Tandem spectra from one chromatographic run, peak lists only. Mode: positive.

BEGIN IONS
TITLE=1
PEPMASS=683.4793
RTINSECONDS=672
122.0954 100
226.9480 79
447.8980 79
614.3325 75
229.1071 71
681.3474 71
379.9150 66
388.1779 65
612.8834 62
446.8755 61
660.7947 60
540.9366 57
187.0643 56
488.9980 55
END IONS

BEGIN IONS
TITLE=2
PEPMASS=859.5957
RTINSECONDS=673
441.2924 100
438.5038 51
226.9515 48
362.9216 31
439.5014 22
378.9499 20
244.1121 20
498.9218 19
389.8458 18
274.9557 17
442.3091 17
253.0719 17
362.9732 17
380.0895 17
END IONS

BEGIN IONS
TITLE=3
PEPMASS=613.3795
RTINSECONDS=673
610.6432 100
611.3359 98
610.4059 89
158.9635 83
242.9229 79
247.2184 55
482.2539 53
576.8718 52
226.9536 51
412.8648 51
413.0710 51
254.2858 50
537.3605 50
455.3129 49
END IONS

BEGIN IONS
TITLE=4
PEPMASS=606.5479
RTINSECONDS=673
226.9525 100
401.9376 93
200.9555 79
265.9652 59
173.0789 56
336.9299 48
294.9349 48
472.8995 48
406.9568 47
284.2896 45
469.9257 45
603.4127 42
201.9734 42
600.9539 40
END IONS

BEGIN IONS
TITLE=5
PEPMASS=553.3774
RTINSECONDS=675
497.2790 100
498.2816 26
551.3535 22
441.2152 7
499.2861 6
551.6304 3
282.3123 3
END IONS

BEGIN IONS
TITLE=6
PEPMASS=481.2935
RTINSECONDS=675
441.2940 100
442.2952 25
289.1884 17
419.2360 14
265.9738 13
109.1018 13
243.9386 12
347.1819 12
149.0224 11
140.9748 11
255.2804 11
278.0898 11
352.8179 11
440.3823 11
END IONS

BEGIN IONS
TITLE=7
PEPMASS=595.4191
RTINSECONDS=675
497.2770 100
498.2805 28
553.3400 25
441.2132 16
525.2914 11
226.9520 9
136.1151 8
499.2902 8
158.9642 8
526.2894 8
460.9186 7
593.2513 7
553.4438 7
245.2362 6
END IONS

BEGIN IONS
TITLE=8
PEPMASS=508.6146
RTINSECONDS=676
506.5584 100
469.3284 91
441.2946 72
485.8297 50
265.9606 49
226.9473 40
505.2879 40
437.2382 39
421.2332 39
385.1409 36
460.2887 36
451.2790 34
165.0909 34
372.9767 34
END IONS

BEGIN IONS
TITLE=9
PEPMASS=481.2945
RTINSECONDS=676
441.2972 100
209.0349 48
479.2619 46
443.2990 37
442.2991 37
278.1086 33
473.6788 30
411.2220 28
256.2596 28
270.1330 26
450.2566 26
225.0348 25
226.9522 24
242.2933 24
END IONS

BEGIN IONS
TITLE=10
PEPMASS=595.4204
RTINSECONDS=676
525.2856 100
497.2736 96
226.9486 87
526.2891 71
498.2837 69
553.3378 55
362.9215 53
347.1732 48
459.7982 46
259.1216 41
456.8434 39
268.2832 38
593.3575 38
388.8596 34
END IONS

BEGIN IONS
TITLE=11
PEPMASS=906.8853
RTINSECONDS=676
226.9501 100
362.9243 51
770.8455 34
702.8630 25
494.5597 23
430.9105 21
903.5548 20
158.9656 20
566.8912 18
904.5673 17
294.9385 16
838.8640 16
498.8935 14
634.8839 14
END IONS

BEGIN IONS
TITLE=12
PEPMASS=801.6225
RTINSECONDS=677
226.9500 100
158.9633 69
799.4769 49
441.2909 25
799.6055 18
509.2586 17
634.8709 16
430.9157 15
385.2242 14
451.3508 14
336.9281 14
404.9135 14
469.9089 14
227.1934 13
END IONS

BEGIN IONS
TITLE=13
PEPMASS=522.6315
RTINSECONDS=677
455.3177 100
520.5759 100
388.8489 78
490.3228 44
122.0975 40
177.1142 40
486.2995 39
490.2919 39
147.0657 38
442.2914 37
353.2318 37
485.8086 35
308.3353 35
177.0488 34
END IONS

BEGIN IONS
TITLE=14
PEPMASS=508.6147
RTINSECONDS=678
469.3254 100
441.3008 57
381.1878 38
226.9505 37
442.2976 33
470.3304 32
437.2347 30
254.2918 26
443.3214 26
233.1362 25
255.2796 25
505.3151 25
155.0648 24
492.5725 24
END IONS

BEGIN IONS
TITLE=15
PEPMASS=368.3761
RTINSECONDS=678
282.3145 100
326.3401 86
283.3170 28
327.3427 27
129.9880 21
308.3364 18
133.1022 12
309.3810 12
284.3183 11
88.0760 11
271.2888 10
259.0574 10
350.2724 10
164.0648 10
END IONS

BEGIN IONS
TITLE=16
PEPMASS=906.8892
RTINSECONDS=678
226.9498 100
903.5579 29
634.8694 27
265.9597 21
494.5618 18
362.9245 18
566.8798 16
605.8896 13
702.8539 13
430.9124 12
631.8249 10
904.6743 10
576.2574 10
904.5656 10
END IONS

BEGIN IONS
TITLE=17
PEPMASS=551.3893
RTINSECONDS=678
481.2595 100
498.1304 64
465.2505 63
469.3627 62
130.1616 58
270.2771 55
336.3077 55
355.0854 55
482.2601 55
506.5190 53
548.4825 53
336.2822 52
136.1170 51
157.0758 51
END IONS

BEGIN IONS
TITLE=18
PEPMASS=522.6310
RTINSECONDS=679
388.8504 100
520.5750 95
520.4019 74
485.2823 65
184.8857 63
456.3156 59
271.3174 56
320.8564 54
286.3287 51
459.2870 51
217.9253 50
282.2791 49
421.2191 47
455.3267 46
END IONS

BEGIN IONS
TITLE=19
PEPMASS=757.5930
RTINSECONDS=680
755.4545 100
226.9514 92
129.9914 74
430.9245 47
420.8841 43
265.9568 42
205.0582 38
485.4749 36
754.5268 35
256.1642 33
158.9650 31
224.1315 31
277.1342 31
566.8834 29
END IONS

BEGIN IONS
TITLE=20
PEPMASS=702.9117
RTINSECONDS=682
226.9509 100
430.9148 73
158.9631 63
498.8985 48
701.3930 38
362.9261 28
294.9368 24
634.8732 16
431.9204 13
469.9183 13
159.9674 11
700.5842 9
287.1414 9
546.9800 9
END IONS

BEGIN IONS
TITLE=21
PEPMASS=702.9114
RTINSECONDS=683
226.9513 100
430.9146 99
362.9276 41
158.9625 26
499.9084 23
701.3939 18
498.9059 17
566.8832 15
283.2037 12
401.9297 12
229.0326 12
265.9791 12
700.6960 12
583.8918 11
END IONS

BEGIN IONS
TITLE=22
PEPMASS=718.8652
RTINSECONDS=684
226.9527 100
158.9651 65
716.7979 62
447.9084 53
430.9127 47
446.8917 40
583.8870 39
716.5409 39
265.9709 38
715.4391 37
449.9227 31
149.0955 31
362.9233 30
716.9192 30
END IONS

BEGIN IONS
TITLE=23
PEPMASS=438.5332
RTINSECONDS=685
284.2946 100
436.3014 83
199.0907 73
172.1179 72
413.3106 71
132.8890 69
237.9866 68
134.9869 67
185.8909 64
272.9803 64
331.1688 64
370.9596 64
372.9974 62
186.2220 60
END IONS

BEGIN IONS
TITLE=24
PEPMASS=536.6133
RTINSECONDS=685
284.2978 100
265.9600 68
226.9485 40
534.3217 32
400.2201 27
230.0634 27
158.9633 26
311.8860 26
282.3113 25
469.3065 25
129.9850 24
266.9740 24
456.3293 24
294.9388 23
END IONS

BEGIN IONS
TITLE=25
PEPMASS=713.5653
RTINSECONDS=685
226.9512 100
711.4270 57
158.9608 42
494.5634 34
540.8684 27
710.4203 26
646.9160 25
105.0661 24
300.9770 24
471.1032 24
244.9777 23
269.2224 23
384.7013 23
175.1289 22
END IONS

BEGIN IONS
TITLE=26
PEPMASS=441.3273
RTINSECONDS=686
438.5028 100
439.5055 75
438.2371 14
439.3290 13
439.2356 11
265.9597 11
158.9616 8
394.9058 7
186.8653 7
397.9524 7
439.1559 7
209.0319 6
438.7817 6
284.2109 6
END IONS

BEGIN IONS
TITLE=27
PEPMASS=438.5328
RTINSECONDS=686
242.2777 100
270.2866 74
317.0433 68
180.0896 64
345.7064 64
127.1125 61
371.1528 58
370.2033 57
300.9651 55
313.0523 55
430.2424 53
233.1055 52
369.1779 52
226.9491 51
END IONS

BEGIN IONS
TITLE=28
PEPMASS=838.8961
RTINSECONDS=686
226.9505 100
362.9227 48
430.9136 48
566.8885 40
634.8773 32
702.8630 27
771.4819 26
158.9619 25
498.9082 17
401.9332 13
770.8427 13
90.9771 13
413.8914 12
537.9083 12
END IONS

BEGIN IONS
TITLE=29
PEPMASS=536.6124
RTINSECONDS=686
226.9519 100
284.2985 40
534.8447 35
265.9641 34
336.9233 33
287.1570 29
158.9641 28
180.1804 26
402.3787 26
458.9366 26
149.0436 26
156.9485 25
347.0581 25
164.9170 23
END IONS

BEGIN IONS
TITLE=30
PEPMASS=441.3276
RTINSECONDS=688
438.5007 100
439.5071 85
438.2393 19
158.9610 11
371.1573 10
439.2480 9
439.3312 9
272.1632 9
438.2975 9
207.0250 9
273.1292 8
381.2052 8
373.1172 8
438.7766 8
END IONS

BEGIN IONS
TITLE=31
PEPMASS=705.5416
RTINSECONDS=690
226.9517 100
430.9135 92
631.4175 89
158.9637 48
566.8883 37
362.9293 31
278.1418 27
431.9160 26
265.9691 25
193.0505 21
307.1616 19
401.9406 18
498.9015 18
298.9694 16
END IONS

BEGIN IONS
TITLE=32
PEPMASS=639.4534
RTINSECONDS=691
300.9820 100
226.9491 69
311.2940 62
637.3771 62
283.2578 55
416.4776 55
637.9197 54
158.9669 50
569.4097 49
369.1698 46
265.9574 45
136.1096 45
362.9326 40
129.9865 39
END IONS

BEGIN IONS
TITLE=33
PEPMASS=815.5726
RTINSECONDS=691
226.9486 100
265.9595 37
813.5004 32
430.9121 24
614.8136 23
209.1093 21
552.3184 21
399.1992 20
200.9552 20
320.8630 20
397.1861 20
454.8740 20
678.8937 20
358.9231 19
END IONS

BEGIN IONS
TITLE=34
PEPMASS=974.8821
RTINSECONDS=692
226.9501 100
362.9258 49
430.9157 23
702.8613 22
158.9613 20
294.9377 19
265.9665 18
904.5632 15
566.8892 14
770.8518 14
838.8278 12
839.3381 11
301.2052 11
442.3067 10
END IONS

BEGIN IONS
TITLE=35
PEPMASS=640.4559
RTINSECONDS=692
158.9640 100
226.9513 95
569.3212 84
365.9461 59
553.2913 55
434.9970 54
265.9684 53
637.3926 53
609.4227 52
311.3009 51
637.0454 51
236.9855 48
353.0027 48
421.2258 47
END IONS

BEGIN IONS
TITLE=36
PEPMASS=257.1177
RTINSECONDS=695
239.1484 100
211.1252 79
255.1869 77
189.0843 60
END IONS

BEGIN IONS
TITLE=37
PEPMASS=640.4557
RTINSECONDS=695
569.3186 100
226.9497 78
553.3065 75
311.2921 67
439.1359 65
333.9460 63
574.3485 60
171.0674 59
607.3891 59
287.1464 57
561.5635 57
265.9590 54
268.9626 54
638.2157 53
END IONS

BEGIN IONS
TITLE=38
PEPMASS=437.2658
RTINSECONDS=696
338.1853 100
435.2200 91
419.2561 89
321.8656 88
318.1602 86
185.8981 84
336.8328 80
399.2513 73
252.8782 71
358.1397 70
390.7961 70
434.2839 70
435.1844 70
184.8875 68
END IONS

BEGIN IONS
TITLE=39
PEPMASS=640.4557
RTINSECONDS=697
226.9503 100
108.0800 80
362.9256 72
199.0924 69
411.3771 55
554.3409 54
619.0596 53
347.1802 50
447.1413 50
265.9619 49
570.3217 49
136.8467 47
605.3728 46
301.1373 45
END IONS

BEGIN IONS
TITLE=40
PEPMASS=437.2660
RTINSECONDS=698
320.8587 100
434.2862 91
270.2707 72
331.1823 68
179.1166 65
296.3372 65
377.0269 63
265.9608 62
371.1540 62
252.0978 59
129.9914 56
375.1901 55
385.2273 54
434.2062 54
END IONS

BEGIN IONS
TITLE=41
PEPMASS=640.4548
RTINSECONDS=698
122.0975 100
108.0801 83
214.1204 77
311.2888 66
638.6769 61
569.3150 59
283.2622 54
576.5513 50
638.2083 50
232.9965 49
371.1711 48
505.1812 48
251.9967 47
298.0971 47
END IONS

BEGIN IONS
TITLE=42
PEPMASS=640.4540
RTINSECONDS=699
637.3825 100
638.2143 69
226.9512 64
205.0922 48
165.0935 47
337.1437 45
569.3013 42
265.9551 42
173.0830 41
434.2929 41
637.5945 41
327.2215 39
381.1953 39
122.0981 39
END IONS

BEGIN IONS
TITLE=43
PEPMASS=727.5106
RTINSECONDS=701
685.4342 100
158.9626 96
252.8752 82
226.9506 81
418.9876 60
725.4464 59
686.4473 58
592.8516 56
498.9030 55
593.9228 53
725.7116 53
371.1650 49
294.9409 46
657.3644 46
END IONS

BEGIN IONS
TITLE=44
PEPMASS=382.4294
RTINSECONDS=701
158.9692 100
158.1524 98
243.9469 92
175.9586 90
380.2207 90
226.9516 88
172.1705 82
216.9157 82
184.1147 78
215.0616 76
217.0798 76
255.0474 76
315.0977 76
339.2733 73
END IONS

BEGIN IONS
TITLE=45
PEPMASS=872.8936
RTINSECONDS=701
226.9496 100
494.5624 33
430.9159 23
362.9212 22
401.9319 21
453.5150 16
455.3209 15
702.8616 15
838.8408 14
294.9342 13
469.9229 13
452.5225 11
566.8807 11
835.3290 11
END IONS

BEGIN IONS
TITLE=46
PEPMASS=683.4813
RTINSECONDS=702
226.9481 100
158.9659 63
613.3406 59
362.9219 51
379.9182 47
681.4205 41
256.9641 41
548.7385 39
430.9014 39
228.2070 36
189.0806 36
232.0920 35
303.9414 35
265.9598 34
END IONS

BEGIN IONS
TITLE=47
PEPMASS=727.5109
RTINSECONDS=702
226.9501 100
685.4374 99
294.9365 98
725.4845 87
320.8601 79
469.3279 65
524.8340 65
367.0441 64
191.1520 62
401.9520 62
606.6422 61
679.4344 61
158.9631 59
411.2161 59
END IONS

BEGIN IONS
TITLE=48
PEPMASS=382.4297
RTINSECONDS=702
140.1533 100
188.1078 95
158.1506 92
149.0243 79
252.8088 76
344.2172 71
342.2302 68
176.9764 66
316.1053 63
313.1793 61
255.1650 60
316.2362 56
END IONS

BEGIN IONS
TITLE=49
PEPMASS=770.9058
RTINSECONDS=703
226.9515 100
158.9640 35
498.9025 33
362.9284 31
566.8939 29
430.9160 23
634.8765 18
469.9329 13
702.8672 12
635.8824 11
499.9705 10
265.9682 10
337.2789 9
331.2183 9
END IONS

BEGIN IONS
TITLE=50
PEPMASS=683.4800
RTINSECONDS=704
614.3544 100
158.9650 73
226.9487 59
431.9160 47
681.4485 44
555.4150 44
681.5399 40
270.9808 40
297.2832 37
311.2842 34
387.1117 34
488.8653 34
287.1472 33
388.8558 33
END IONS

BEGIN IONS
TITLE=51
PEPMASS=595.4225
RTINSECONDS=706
525.2862 100
226.9511 87
294.9496 62
457.3127 49
509.2653 43
593.3653 38
526.2994 33
252.8776 32
538.5944 32
551.5884 31
436.5086 30
283.3185 28
490.9467 27
579.3712 27
END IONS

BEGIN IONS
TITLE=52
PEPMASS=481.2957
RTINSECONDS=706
441.2986 100
479.2443 33
127.1548 22
312.0793 22
270.1746 22
186.0822 20
321.8756 20
478.1832 19
342.0635 19
256.2619 18
240.2634 17
252.8745 17
275.1623 17
377.1566 17
END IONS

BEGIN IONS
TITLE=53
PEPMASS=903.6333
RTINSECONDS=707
226.9488 100
634.8746 39
770.8474 35
430.9115 28
158.9584 25
702.8653 23
362.9229 21
357.1643 13
165.0111 11
352.8977 11
469.9317 10
566.8842 10
565.2714 10
295.9901 10
END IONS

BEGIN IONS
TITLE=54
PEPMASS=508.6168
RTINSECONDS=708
441.2899 100
423.1615 78
506.5691 73
254.2844 72
437.2334 59
505.8321 54
501.9147 50
421.2194 47
284.3301 46
505.5295 46
377.9723 45
123.1016 44
360.0996 44
365.2608 44
END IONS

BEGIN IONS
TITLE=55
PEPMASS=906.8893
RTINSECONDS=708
226.9504 100
498.8935 36
770.8502 33
494.5629 26
362.9239 21
430.9149 20
702.8644 20
904.5604 20
903.5676 17
294.9360 16
158.9617 14
704.8676 14
476.4094 13
634.8785 12
END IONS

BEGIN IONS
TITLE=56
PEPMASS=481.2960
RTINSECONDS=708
441.2963 100
442.3015 70
197.1594 43
478.5356 38
228.2332 37
242.2522 35
270.3217 34
268.7928 32
479.4893 31
174.9354 30
271.1468 30
141.1227 28
226.9482 28
288.1213 28
END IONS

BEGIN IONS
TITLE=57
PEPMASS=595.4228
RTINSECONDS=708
525.2851 100
526.2896 60
520.5673 51
158.9581 46
226.9538 41
216.9208 38
592.3936 37
460.9536 37
430.9183 32
226.2530 31
456.8290 31
142.0579 30
288.1517 30
494.5552 29
END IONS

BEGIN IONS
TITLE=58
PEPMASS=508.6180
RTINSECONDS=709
438.2359 100
470.3320 75
210.1263 73
441.2946 62
271.3166 61
270.9835 51
506.3272 51
143.0322 50
112.0430 49
284.3313 49
372.8189 48
506.5846 48
171.0676 45
437.2412 45
END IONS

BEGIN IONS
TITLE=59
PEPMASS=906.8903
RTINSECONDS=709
226.9517 100
362.9239 35
430.9134 33
702.8691 32
903.5637 28
634.8755 24
158.9644 22
770.8527 16
904.5616 14
635.8739 13
498.9002 12
566.8845 12
771.8486 11
465.7989 10
END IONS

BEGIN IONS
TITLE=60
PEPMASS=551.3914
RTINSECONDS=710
481.2607 100
549.3169 52
226.9463 47
503.2504 39
549.2759 37
328.0024 35
155.0694 34
355.2270 34
485.2895 33
265.9756 32
254.2887 31
227.1317 30
158.9654 29
228.2336 29
END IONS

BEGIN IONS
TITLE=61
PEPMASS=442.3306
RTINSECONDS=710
440.2402 100
286.3110 76
439.2434 70
315.1608 64
439.5006 64
295.1934 61
226.9458 60
261.1237 60
123.0753 55
229.0671 55
275.1462 55
399.2387 52
246.0957 48
439.7746 47
END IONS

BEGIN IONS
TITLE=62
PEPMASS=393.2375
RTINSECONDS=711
226.9487 100
120.9914 45
105.0674 44
195.1224 43
235.1327 42
158.9596 37
259.0824 37
353.1184 36
390.2252 36
308.3343 33
310.3501 32
157.0952 31
284.3243 31
325.0967 31
END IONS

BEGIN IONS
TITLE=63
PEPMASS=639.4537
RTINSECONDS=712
226.9487 100
569.3098 75
108.0790 70
265.9619 61
570.3182 54
637.5219 40
300.9825 39
637.3792 39
303.2011 36
333.9522 35
229.1956 32
85.0192 29
243.9498 29
457.7199 29
END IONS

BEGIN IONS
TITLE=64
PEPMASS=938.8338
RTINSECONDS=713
226.9496 100
522.5931 29
634.8702 19
362.9253 17
566.8961 15
498.8988 14
557.2137 13
770.8471 13
158.9640 12
702.8616 11
243.9393 11
801.8561 11
229.1715 10
320.1848 10
END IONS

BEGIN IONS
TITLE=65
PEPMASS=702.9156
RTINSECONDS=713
430.9101 100
226.9496 91
158.9624 51
362.9233 48
701.3921 41
294.9341 30
566.8840 25
498.8971 20
499.8929 17
227.9559 16
129.9832 13
639.3929 13
302.2029 13
699.7397 11
END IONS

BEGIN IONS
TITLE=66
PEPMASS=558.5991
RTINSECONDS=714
352.8975 100
158.9626 83
362.9159 78
469.3017 78
514.3763 75
515.3082 71
555.2944 71
283.3367 70
515.3832 70
155.0706 68
214.1850 67
352.9364 67
555.3624 67
226.9492 65
END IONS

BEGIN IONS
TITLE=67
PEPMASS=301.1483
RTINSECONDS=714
168.0141 100
287.1611 87
184.8859 84
283.2128 82
194.0967 78
133.0822 76
259.2792 76
163.0045 73
287.9743 73
197.1078 67
299.1872 67
END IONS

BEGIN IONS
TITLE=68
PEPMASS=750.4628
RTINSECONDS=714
709.3788 100
711.3804 61
710.3867 53
712.3751 28
226.9511 27
746.8413 21
747.8586 20
683.4351 14
447.9063 13
747.5904 12
694.3688 12
613.3284 11
467.3295 10
713.4022 9
END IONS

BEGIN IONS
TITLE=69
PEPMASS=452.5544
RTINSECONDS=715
450.2322 100
256.2564 94
251.9490 91
265.9630 87
319.1617 81
320.8672 81
256.2883 75
269.2049 75
271.7312 75
383.1744 75
449.2973 74
216.9218 72
243.2921 70
386.3007 68
END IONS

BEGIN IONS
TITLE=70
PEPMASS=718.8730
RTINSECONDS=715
226.9535 100
589.3702 55
265.9642 47
715.4238 34
158.9616 27
448.9726 27
240.1024 24
555.9708 24
391.9844 24
362.9243 23
447.9127 23
581.9023 23
237.0995 22
647.5179 22
END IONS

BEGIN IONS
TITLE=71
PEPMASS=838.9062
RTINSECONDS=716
226.9508 100
634.8729 24
702.8631 21
566.8895 20
430.9120 17
362.9271 15
567.8995 15
703.8583 14
771.4931 12
158.9644 12
265.9617 9
770.8498 9
498.9038 8
159.9673 8
END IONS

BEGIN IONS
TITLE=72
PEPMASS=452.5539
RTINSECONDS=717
450.1999 100
242.2793 93
217.1152 72
393.2104 71
450.2847 60
387.0127 59
412.2082 56
284.3249 53
175.0154 52
229.2695 52
172.1135 49
420.2623 48
450.8423 47
409.2603 46
END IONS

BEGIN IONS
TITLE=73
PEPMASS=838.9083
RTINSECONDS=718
226.9501 100
566.8857 50
702.8587 27
227.9601 24
430.9090 22
362.9241 16
770.8456 15
498.9007 14
158.9632 13
634.8706 13
771.4921 12
537.9191 12
386.0737 10
294.9329 10
END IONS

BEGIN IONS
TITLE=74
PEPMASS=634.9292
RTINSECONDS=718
430.9112 100
362.9253 80
226.9512 69
158.9630 46
294.9373 26
569.3101 20
498.9055 14
227.1292 13
570.3013 13
221.2304 12
325.0540 11
363.9247 11
283.2555 10
379.1341 10
END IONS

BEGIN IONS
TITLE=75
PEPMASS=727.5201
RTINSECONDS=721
158.9657 100
685.4382 95
682.4850 86
226.9521 74
686.4397 73
119.0832 72
301.1573 71
657.4164 60
233.1201 58
503.1172 58
351.0975 55
150.1243 52
658.3606 52
660.3788 52
END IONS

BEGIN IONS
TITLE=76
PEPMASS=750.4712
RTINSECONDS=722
709.3812 100
711.3803 54
710.3843 41
712.3822 18
713.3876 4
693.3494 4
END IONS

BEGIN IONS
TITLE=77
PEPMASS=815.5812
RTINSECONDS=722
226.9474 100
362.9181 79
711.3779 58
250.2364 57
494.5497 53
297.0043 52
402.9280 50
678.9525 49
452.2070 45
531.4409 42
813.4626 42
576.9388 41
793.8625 41
150.1245 40
END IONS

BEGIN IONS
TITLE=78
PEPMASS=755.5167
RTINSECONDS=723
711.3793 100
712.3808 66
710.3849 32
713.3909 21
226.9513 10
695.3488 9
696.3505 6
714.3848 5
694.3519 4
END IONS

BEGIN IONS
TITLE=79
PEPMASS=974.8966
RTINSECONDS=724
226.9513 100
838.8496 33
430.9137 32
566.8868 24
362.9269 24
770.8441 23
702.8647 22
265.9638 19
634.8766 16
294.9331 14
494.5574 14
227.9502 13
861.8243 12
809.8490 12
END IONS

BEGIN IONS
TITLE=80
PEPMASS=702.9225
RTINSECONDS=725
226.9509 100
430.9126 69
158.9634 36
147.1157 28
362.9226 26
345.1589 25
401.2197 20
701.3934 18
566.8902 18
498.9033 13
346.1584 11
402.2309 11
161.1353 10
348.0746 10
END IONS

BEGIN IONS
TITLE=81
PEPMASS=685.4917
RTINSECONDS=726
683.4304 100
226.9527 15
429.0829 11
158.9656 10
362.9238 9
267.0080 9
239.0912 8
430.9135 7
133.0882 7
259.0569 7
275.0630 7
209.0419 6
576.3694 6
640.5771 6
END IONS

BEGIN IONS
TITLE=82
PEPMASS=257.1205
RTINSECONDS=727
242.1469 100
170.0828 96
211.1456 96
255.1800 96
239.1478 94
255.1164 92
216.0836 88
255.0878 83
189.0858 81
136.0799 75
228.1402 75
END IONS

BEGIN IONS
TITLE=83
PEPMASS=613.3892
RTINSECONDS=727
226.9451 100
362.9212 80
610.6580 76
611.3485 72
611.4349 68
135.0050 50
576.3790 49
610.3699 46
204.9892 45
545.3231 45
401.9335 43
384.1786 42
320.8620 41
530.8944 40
END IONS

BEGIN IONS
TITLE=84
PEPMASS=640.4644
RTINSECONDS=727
283.2546 100
226.9519 92
638.6749 83
569.2978 75
638.4335 70
617.4078 67
575.3237 64
637.9153 63
158.9642 59
300.9156 59
132.9873 57
507.2363 57
357.4268 55
247.0795 53
END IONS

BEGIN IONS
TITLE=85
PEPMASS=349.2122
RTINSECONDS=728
347.1713 100
347.1320 80
268.3007 57
260.8856 53
272.9883 47
177.9147 46
305.2079 46
265.2198 43
160.1306 42
204.0191 41
144.9955 40
END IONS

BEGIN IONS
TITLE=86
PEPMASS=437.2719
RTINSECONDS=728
434.3021 100
252.8799 94
435.2032 70
242.2866 60
167.0038 59
284.0928 54
406.2379 54
186.8925 53
434.2675 48
357.9277 47
435.2730 47
122.0956 46
400.3041 46
276.1171 45
END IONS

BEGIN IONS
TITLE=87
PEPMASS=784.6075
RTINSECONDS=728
122.0953 100
226.9474 23
123.1021 14
107.0709 13
663.4482 10
447.9087 9
158.9627 9
242.9250 8
430.9203 8
362.9258 7
782.5560 7
781.5253 6
600.3810 6
107.0889 6
END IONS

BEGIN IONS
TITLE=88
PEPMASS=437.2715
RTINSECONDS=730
435.2795 100
435.2370 82
434.2712 77
219.9651 54
186.0638 53
374.3366 53
274.2060 51
260.1116 49
301.1680 48
216.9300 47
268.3072 46
296.3325 45
300.9643 45
129.9848 42
END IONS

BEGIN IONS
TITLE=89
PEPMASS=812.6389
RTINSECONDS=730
150.1265 100
151.1298 13
226.9521 10
148.1112 4
265.9599 4
430.9129 4
605.8882 3
END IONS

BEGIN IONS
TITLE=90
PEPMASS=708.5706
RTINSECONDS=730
663.4532 100
495.2655 69
551.3279 40
664.4577 36
496.2678 27
439.2021 20
607.3886 17
552.3298 14
665.4594 8
608.3928 7
440.2065 6
497.2721 5
553.3333 5
383.1383 4
END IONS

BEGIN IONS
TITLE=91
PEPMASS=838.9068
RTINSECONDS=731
173.0783 100
226.9509 67
566.8872 42
702.8618 34
634.8726 28
158.9653 19
362.9235 18
430.9161 17
685.4331 14
498.8983 12
176.1405 12
771.4941 10
775.4646 10
265.9570 9
END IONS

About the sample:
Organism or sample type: Cyanobacteria
Mass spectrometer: maXis
Preparation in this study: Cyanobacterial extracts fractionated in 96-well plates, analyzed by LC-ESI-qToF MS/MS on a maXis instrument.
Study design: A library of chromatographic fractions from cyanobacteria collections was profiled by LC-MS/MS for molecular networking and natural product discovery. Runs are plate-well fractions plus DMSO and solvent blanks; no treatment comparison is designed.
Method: LC-ESI-qToF MS/MS, maXis
Study: Cyanobacteria
